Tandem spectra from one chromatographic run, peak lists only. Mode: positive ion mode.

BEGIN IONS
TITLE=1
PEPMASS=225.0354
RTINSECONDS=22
225.0359 999
164.9692 418
104.9519 267
104.9931 242
82.9458 113
164.9427 85
165.0596 64
183.0809 22
165.0107 21
END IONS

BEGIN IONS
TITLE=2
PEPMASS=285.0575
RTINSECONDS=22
202.9691 999
225.0358 874
120.9667 524
104.9931 389
241.0809 237
186.9957 63
END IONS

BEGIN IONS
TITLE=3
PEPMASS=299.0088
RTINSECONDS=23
135.0022 999
299.0054 342
225.1023 195
271.1449 188
217.0794 157
211.1224 156
135.0804 148
165.0754 130
239.1148 122
197.1079 102
212.1263 98
107.0850 98
187.0033 97
217.0074 88
240.1205 83
196.0982 79
282.1154 77
284.1390 57
243.0575 53
104.9925 51
147.0655 49
254.1105 49
223.0942 48
69.0353 46
257.1209 41
221.0858 40
255.1139 32
130.9367 31
END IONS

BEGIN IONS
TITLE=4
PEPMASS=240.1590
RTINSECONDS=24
240.1580 999
205.1222 712
163.0748 422
159.1162 310
222.1494 158
117.0697 144
107.0500 143
119.0853 45
91.0555 45
177.0935 43
133.0758 42
115.0540 35
131.0841 35
127.0857 33
105.0689 18
85.0410 18
149.0241 17
177.1254 17
223.1286 16
198.0816 15
106.0677 15
118.0777 15
END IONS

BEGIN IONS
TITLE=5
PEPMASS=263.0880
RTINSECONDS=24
263.0891 999
104.9927 116
203.0100 34
136.9765 26
98.9197 21
202.9729 20
180.8929 19
218.9087 18
203.0506 17
222.1311 17
203.0623 16
180.9752 16
157.0466 13
143.0545 11
101.0093 11
245.1171 10
181.0252 9
120.9651 9
228.0921 9
218.9804 8
143.0221 7
203.1024 7
181.0347 6
133.0601 5
END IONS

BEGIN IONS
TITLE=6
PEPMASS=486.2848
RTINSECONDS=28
486.2824 999
100.1136 685
387.1801 200
83.0873 75
105.0713 59
121.0653 25
267.1231 24
55.0581 22
484.7365 18
END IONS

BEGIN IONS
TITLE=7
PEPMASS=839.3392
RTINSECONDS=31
453.1673 999
425.1357 310
839.3377 157
END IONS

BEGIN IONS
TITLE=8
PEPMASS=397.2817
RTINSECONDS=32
119.0863 999
397.2854 951
120.0843 68
176.1319 64
314.2179 63
380.1776 44
177.1395 40
133.0644 39
173.0925 38
163.1245 36
135.0829 35
199.1099 32
181.1024 30
161.0985 29
337.0958 28
127.0877 25
263.1386 24
245.1170 24
107.0829 23
END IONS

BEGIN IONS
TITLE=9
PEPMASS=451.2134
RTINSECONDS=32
451.2164 999
245.0853 241
434.1614 113
415.2968 52
199.0769 42
391.2450 33
282.1455 28
387.1977 25
368.2060 24
56.9672 22
197.0538 18
433.1590 18
416.3036 17
339.0291 16
72.9620 14
215.0660 12
197.0638 12
433.3102 9
395.1104 8
END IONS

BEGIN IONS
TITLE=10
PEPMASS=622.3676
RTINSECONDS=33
219.1743 999
387.1844 217
437.1887 140
208.1780 110
604.4073 88
432.2362 84
208.1320 39
207.1202 32
105.0708 32
404.1844 27
404.2128 27
207.1588 26
562.1507 21
END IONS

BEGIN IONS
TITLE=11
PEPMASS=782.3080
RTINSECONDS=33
437.1933 999
782.3043 533
368.1024 149
368.2758 108
368.0028 82
415.2132 73
453.1647 55
438.1936 28
END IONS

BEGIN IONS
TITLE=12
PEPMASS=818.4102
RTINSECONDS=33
415.2126 999
432.2391 475
387.1814 264
818.4124 242
404.2081 152
119.0861 111
281.1379 57
135.0811 30
END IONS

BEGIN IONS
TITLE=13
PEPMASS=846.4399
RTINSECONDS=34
415.2104 999
432.2372 512
846.4406 187
119.0857 155
281.1385 145
135.0806 68
295.1179 49
397.2017 49
END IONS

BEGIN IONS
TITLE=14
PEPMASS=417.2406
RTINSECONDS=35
119.0861 999
120.0892 649
121.0931 172
135.0799 66
136.0852 37
91.0551 29
117.0694 24
133.0652 21
END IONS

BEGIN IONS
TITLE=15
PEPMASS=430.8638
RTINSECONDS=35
297.1326 999
133.0641 712
415.2147 390
413.2007 259
414.1987 202
119.0845 200
279.1217 145
281.1353 80
105.0716 43
135.0783 41
129.0612 36
280.1288 30
111.0410 25
151.0724 25
107.0850 25
END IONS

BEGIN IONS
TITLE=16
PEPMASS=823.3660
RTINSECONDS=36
437.1929 999
823.3668 280
409.1610 204
END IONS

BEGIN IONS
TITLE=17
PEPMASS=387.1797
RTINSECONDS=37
105.0700 999
331.1299 771
175.0156 298
121.0643 152
275.0666 77
267.1245 55
369.1736 51
147.0641 48
119.0483 42
231.0771 37
93.0722 36
281.1039 33
133.0630 33
327.0931 33
263.0900 33
129.0548 32
69.0344 27
77.0401 26
219.1360 23
111.0408 23
103.0542 22
369.2149 21
127.0373 20
83.0515 20
END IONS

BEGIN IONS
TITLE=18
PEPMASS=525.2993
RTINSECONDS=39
525.2928 999
111.0925 906
111.0589 109
437.1997 71
508.3447 26
490.3616 25
111.1366 24
END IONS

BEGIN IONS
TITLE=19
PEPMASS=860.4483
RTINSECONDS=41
429.2274 999
415.2100 728
446.2501 512
860.4601 397
432.2380 372
119.0862 150
474.2630 88
445.2466 73
133.0984 58
281.1404 54
473.2721 47
295.1599 26
726.3090 26
397.1982 25
411.1823 24
135.0774 23
726.3401 23
411.2267 21
END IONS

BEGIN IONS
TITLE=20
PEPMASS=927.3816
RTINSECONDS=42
513.1799 999
927.3834 486
867.3594 319
453.1589 106
END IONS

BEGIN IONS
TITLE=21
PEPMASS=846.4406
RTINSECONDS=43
415.2101 999
432.2369 402
846.4398 160
119.0857 125
281.1384 104
135.0806 45
397.2009 33
295.1181 29
END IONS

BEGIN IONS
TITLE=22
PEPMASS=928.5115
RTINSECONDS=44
514.3170 999
514.1823 310
513.1786 261
868.3669 254
415.2120 100
453.1581 49
454.1636 36
928.5156 24
100.1136 23
END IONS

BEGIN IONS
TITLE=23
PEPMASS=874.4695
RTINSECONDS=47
460.2691 999
415.2108 556
443.2048 142
874.4587 99
119.0854 68
281.1390 41
459.1744 38
460.1799 27
END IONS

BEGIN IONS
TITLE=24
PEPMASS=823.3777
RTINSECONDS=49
437.1931 999
823.3748 520
409.1723 290
438.1956 60
408.1871 40
439.1979 35
407.1859 32
END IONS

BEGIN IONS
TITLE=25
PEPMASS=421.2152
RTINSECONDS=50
421.2149 999
287.1461 122
153.0742 105
256.9990 23
133.0634 21
185.1084 17
326.0444 11
97.0507 10
149.0190 10
185.0905 8
361.1813 8
END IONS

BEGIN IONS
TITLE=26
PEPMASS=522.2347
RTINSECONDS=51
449.1502 999
393.0898 377
522.2378 154
337.0243 122
505.2171 93
437.1942 61
260.9912 52
460.1723 22
END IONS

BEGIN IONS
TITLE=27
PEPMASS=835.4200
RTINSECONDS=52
421.2192 999
835.4191 541
437.1950 342
287.1479 24
END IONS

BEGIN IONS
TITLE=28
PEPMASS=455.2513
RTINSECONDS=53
455.2545 999
59.0640 227
438.2299 29
119.0864 22
335.1917 15
240.1480 13
420.3455 11
120.0936 11
438.3363 10
356.2059 7
318.0885 7
437.3307 6
419.3532 5
395.2094 5
END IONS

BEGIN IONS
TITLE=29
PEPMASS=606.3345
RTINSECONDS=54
606.3315 999
451.1668 356
550.2681 145
100.1135 45
395.1042 36
433.1542 20
331.1298 15
377.0864 14
387.1940 11
544.1514 9
102.1282 9
507.2322 7
END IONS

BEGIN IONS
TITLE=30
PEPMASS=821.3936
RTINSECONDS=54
437.1929 999
407.1819 989
821.3845 487
END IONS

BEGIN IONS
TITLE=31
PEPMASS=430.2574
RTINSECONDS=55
133.0646 999
430.2583 772
251.1287 765
413.1969 388
279.1223 201
385.2051 143
263.1316 95
395.1821 76
412.2679 44
88.1130 41
119.0843 36
339.1969 32
100.1144 32
105.0710 29
88.0764 28
395.2489 27
134.1049 27
370.2681 26
261.1115 23
END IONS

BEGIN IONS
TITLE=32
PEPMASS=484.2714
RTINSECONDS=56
100.1135 999
251.1287 351
88.1138 314
133.0652 240
88.0773 197
83.0873 88
385.2008 75
397.2001 56
263.1270 41
119.0858 38
467.3719 32
449.3610 29
431.3540 24
55.0587 23
END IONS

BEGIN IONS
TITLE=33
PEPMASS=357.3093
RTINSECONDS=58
59.0641 999
357.3098 892
340.1776 747
284.1107 489
228.0492 224
227.0472 212
283.1040 113
296.9550 102
128.0654 96
300.1500 93
340.2633 88
339.2188 77
339.2955 66
100.1162 59
144.1176 48
255.9738 48
255.1142 47
228.1310 45
101.1161 42
119.0855 39
254.1458 38
322.2791 36
340.1409 33
338.9810 33
185.1295 32
129.0683 32
271.1467 29
88.1142 29
END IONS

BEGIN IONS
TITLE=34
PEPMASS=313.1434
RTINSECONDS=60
149.0229 999
91.0551 590
313.1414 553
268.1770 306
205.0867 270
98.9853 202
267.1734 77
239.0737 69
212.1051 63
155.0463 56
215.1442 51
121.0284 44
212.1157 43
271.9431 33
211.1106 29
156.0484 25
272.1770 25
80.9756 20
END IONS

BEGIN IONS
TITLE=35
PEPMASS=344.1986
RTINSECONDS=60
327.0792 999
344.2000 610
327.0085 306
250.9998 155
98.9841 151
174.9928 110
157.1002 92
215.0272 64
309.2239 59
326.2462 53
228.0901 42
129.0693 42
207.1182 40
233.0352 40
153.0696 37
152.0605 36
251.0525 32
327.2060 31
223.1113 25
100.1127 24
END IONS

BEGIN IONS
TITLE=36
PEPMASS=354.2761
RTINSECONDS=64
88.1136 999
354.2752 374
267.1726 133
98.9856 79
88.0764 57
211.1100 47
155.0464 34
END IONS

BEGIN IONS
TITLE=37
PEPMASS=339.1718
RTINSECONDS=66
283.1088 999
339.1724 599
227.0501 506
256.9596 498
219.0139 373
158.9937 321
129.0727 219
321.2709 211
98.9743 144
98.9785 138
128.0602 114
100.1094 101
84.0788 92
294.9165 87
256.9765 81
256.1348 81
240.1470 78
235.0669 77
227.0307 76
119.0850 73
187.1151 69
101.1227 68
159.0355 64
127.0836 57
279.0266 56
98.9888 50
297.1944 29
129.0657 29
END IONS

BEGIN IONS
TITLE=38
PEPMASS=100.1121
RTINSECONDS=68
55.0577 999
83.0874 728
100.1141 662
53.0419 39
END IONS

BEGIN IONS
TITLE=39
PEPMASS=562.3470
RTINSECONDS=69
267.1717 999
211.1090 214
155.0467 154
98.9856 106
545.3354 93
279.1549 78
284.2001 61
482.4066 55
100.1136 32
465.3785 27
149.0197 23
END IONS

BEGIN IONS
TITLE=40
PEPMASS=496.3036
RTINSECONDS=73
496.3073 999
100.1132 442
397.2007 196
263.1283 43
83.0873 37
119.0870 29
184.0733 25
478.3232 16
55.0576 10
186.0790 10
185.0770 9
END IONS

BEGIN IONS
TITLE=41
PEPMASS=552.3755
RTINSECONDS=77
494.3229 999
184.0712 155
517.3802 102
535.2440 89
455.1740 72
476.3258 69
535.4014 52
100.1128 51
492.1506 50
104.1051 34
522.7618 34
535.3135 26
337.2830 21
END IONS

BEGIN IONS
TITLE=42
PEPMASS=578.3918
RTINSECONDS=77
520.3388 999
578.3895 135
184.0724 125
502.3258 75
END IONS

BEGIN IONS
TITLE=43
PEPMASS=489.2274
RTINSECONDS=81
489.2281 999
59.0628 296
416.2123 63
249.1051 37
100.1149 23
472.2735 22
119.0865 20
472.2959 17
383.1577 15
84.0900 9
133.0717 9
END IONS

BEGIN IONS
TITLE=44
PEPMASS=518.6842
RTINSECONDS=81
459.2466 999
313.2745 488
146.9812 150
88.1128 100
100.1143 95
184.0769 54
104.1125 40
88.0757 40
86.0961 29
71.0916 29
219.2117 25
119.0903 25
455.1984 24
END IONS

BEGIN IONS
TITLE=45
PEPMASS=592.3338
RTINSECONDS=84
592.3334 999
533.2648 219
547.2674 67
119.0851 34
575.4022 32
532.3295 28
279.1253 19
532.2186 16
413.3247 15
413.1908 14
104.1089 13
575.2365 13
387.2928 12
133.0664 12
184.0744 11
409.2705 9
146.9815 9
100.1135 9
493.1031 9
449.1573 9
394.0798 7
493.0739 7
413.2119 6
493.2491 6
471.1533 5
133.0884 5
532.3582 5
END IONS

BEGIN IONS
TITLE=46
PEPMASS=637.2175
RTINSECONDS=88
637.2166 999
517.3559 429
59.0632 129
577.3635 125
559.3671 99
577.3865 77
349.1647 74
577.1745 72
458.3446 52
577.4085 48
184.0729 41
577.3453 40
593.3027 33
459.2482 29
104.1048 28
574.2729 24
577.2074 20
577.2413 16
520.3444 15
END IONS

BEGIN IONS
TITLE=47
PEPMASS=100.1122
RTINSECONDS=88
55.0582 999
83.0883 732
100.1148 589
53.0424 45
END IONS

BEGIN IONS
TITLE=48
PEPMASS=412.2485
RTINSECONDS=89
100.1130 999
412.2487 988
83.0877 117
265.0507 114
395.3199 90
325.2860 73
112.0779 70
377.3234 52
359.2808 51
55.0603 44
268.1472 44
377.3018 37
59.0620 37
240.1066 30
295.1958 30
352.2158 29
88.1144 25
251.1845 24
END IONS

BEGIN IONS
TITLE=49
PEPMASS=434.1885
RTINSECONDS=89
134.0372 999
434.1880 525
417.2245 128
399.2474 47
120.0921 34
END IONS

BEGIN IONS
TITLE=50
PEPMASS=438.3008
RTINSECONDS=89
438.2999 999
100.1123 645
421.3504 99
403.3171 87
239.1515 70
189.1278 55
339.2001 44
257.9713 37
83.0881 33
256.9612 33
318.1694 29
227.1340 26
177.1346 21
339.2573 17
55.0587 15
252.1693 15
421.1679 14
421.3149 14
385.3184 14
375.3217 13
89.0596 13
355.1980 13
END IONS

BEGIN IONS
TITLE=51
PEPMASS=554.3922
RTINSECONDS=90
496.3399 999
184.0733 185
554.3936 130
478.3278 81
104.1076 24
END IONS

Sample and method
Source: Homo sapiens
Material: plasma
Clinical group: scleroderma, low risk of PAH
Treatment: rest
Method: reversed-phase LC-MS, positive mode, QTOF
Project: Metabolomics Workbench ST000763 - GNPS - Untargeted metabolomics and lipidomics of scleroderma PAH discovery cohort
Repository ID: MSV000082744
